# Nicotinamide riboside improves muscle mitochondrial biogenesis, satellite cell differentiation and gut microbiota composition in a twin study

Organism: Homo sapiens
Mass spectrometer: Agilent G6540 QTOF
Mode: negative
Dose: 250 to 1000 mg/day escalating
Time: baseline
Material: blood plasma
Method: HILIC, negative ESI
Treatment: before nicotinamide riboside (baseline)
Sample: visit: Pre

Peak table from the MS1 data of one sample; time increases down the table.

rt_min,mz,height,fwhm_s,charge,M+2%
11.40,935.003,9.3e2,7,1,-
11.40,857.007,9.2e2,31,-,-
11.40,823.006,8.9e2,7,-,-
11.41,742.996,1.0e3,6,-,-
11.41,735.000,9.6e2,49,-,-
11.41,312.992,9.3e2,9,-,-
11.41,286.986,9.0e2,6,-,-
11.42,283.001,9.8e2,4,-,-
11.42,661.006,9.8e2,4,-,-
11.42,272.994,8.8e2,9,-,-
11.42,206.988,8.5e2,9,-,-
11.42,1034.996,8.1e2,8,-,-
11.42,858.995,7.9e2,8,-,-
11.43,603.000,1.2e3,21,-,-
11.43,352.991,1.2e3,13,-,-
11.43,689.003,1.1e3,28,-,-
11.43,615.004,1.1e3,13,-,-
11.43,212.996,9.0e2,12,-,-
11.44,612.999,1.3e3,65,-,-
11.44,562.998,1.1e3,20,-,-
11.44,989.000,8.4e2,20,-,-
11.45,476.991,1.2e3,32,-,-
11.45,332.996,1.2e3,7,-,-
11.45,717.005,1.1e3,24,-,-
11.45,554.992,1.1e3,9,-,-
11.45,789.004,1.1e3,18,-,-
11.45,883.011,9.7e2,35,-,-
11.45,320.999,9.4e2,7,-,-
11.45,785.008,9.0e2,25,-,-
11.46,484.993,1.3e3,4,-,-
11.46,372.998,1.3e3,7,-,-
11.46,627.002,1.2e3,25,-,-
11.46,634.998,1.2e3,54,-,-
11.46,871.004,8.2e2,29,-,-
11.47,292.986,1.1e3,8,-,-
11.47,316.991,1.1e3,29,-,-
11.47,494.989,1.0e3,8,-,-
11.47,811.002,9.8e2,18,-,-
11.47,1011.011,8.0e2,18,-,-
11.48,500.993,1.3e3,14,-,-
11.48,338.996,1.2e3,26,-,-
11.48,412.999,1.1e3,12,-,-
11.48,867.007,1.1e3,27,-,-
11.48,236.982,9.8e2,4,-,-
11.48,891.008,9.0e2,39,-,-
11.49,348.994,1.2e3,42,-,-
11.49,418.990,1.2e3,5,-,-
11.49,252.986,8.1e2,6,-,-
11.50,605.002,1.3e3,48,-,-
11.50,584.998,1.2e3,18,-,-
11.50,648.999,1.1e3,51,-,-
11.50,657.002,1.1e3,47,-,-
11.50,352.996,1.1e3,15,-,-
11.50,410.997,1.0e3,5,-,-
11.50,646.998,9.9e2,19,-,-
11.50,861.009,9.3e2,4,-,-
11.50,799.002,9.2e2,10,-,-
11.50,833.003,8.7e2,31,-,-
11.50,885.008,8.1e2,7,-,-
11.51,298.995,1.2e3,19,-,-
11.51,364.994,1.2e3,14,-,-
11.51,400.996,1.0e3,5,-,-
11.51,274.995,9.8e2,6,-,-
11.51,945.006,8.2e2,8,-,-
11.52,444.990,1.2e3,15,-,-
11.52,486.988,1.2e3,4,-,-
11.52,558.991,1.1e3,6,-,-
11.52,302.989,1.1e3,23,-,-
11.52,579.000,1.1e3,37,-,-
11.52,366.992,1.0e3,6,-,-
11.52,869.006,1.0e3,35,-,-
11.52,455.007,9.8e2,2,-,-
11.52,921.008,8.6e2,6,-,-
11.52,933.005,8.5e2,19,-,-
11.52,838.997,8.1e2,18,-,-
11.53,733.004,1.3e3,22,-,-
11.53,334.996,1.2e3,6,-,-
11.53,398.998,1.1e3,31,-,-
11.53,675.003,1.0e3,18,-,-
11.53,849.005,9.9e2,48,-,-
11.53,492.994,9.5e2,9,-,-
11.53,246.982,9.2e2,15,-,-
11.54,446.993,1.2e3,21,-,-
11.54,590.995,1.1e3,18,-,-
11.54,865.005,1.0e3,43,-,-
11.54,250.991,9.9e2,12,-,-
11.54,899.004,8.1e2,19,-,-
11.55,370.997,1.1e3,12,-,-
11.55,592.994,9.2e2,10,-,-
11.55,794.995,8.9e2,21,-,-
11.55,817.004,8.8e2,45,-,-
11.55,925.005,8.7e2,17,-,-
11.55,283.000,8.6e2,14,-,-
11.55,941.010,8.1e2,28,-,-
11.56,694.999,1.2e3,31,-,-
11.56,631.000,1.2e3,44,-,-
11.56,713.002,1.2e3,64,-,-
11.56,895.002,9.5e2,17,-,-
11.56,366.998,9.0e2,11,-,-
11.56,816.995,8.3e2,9,-,-
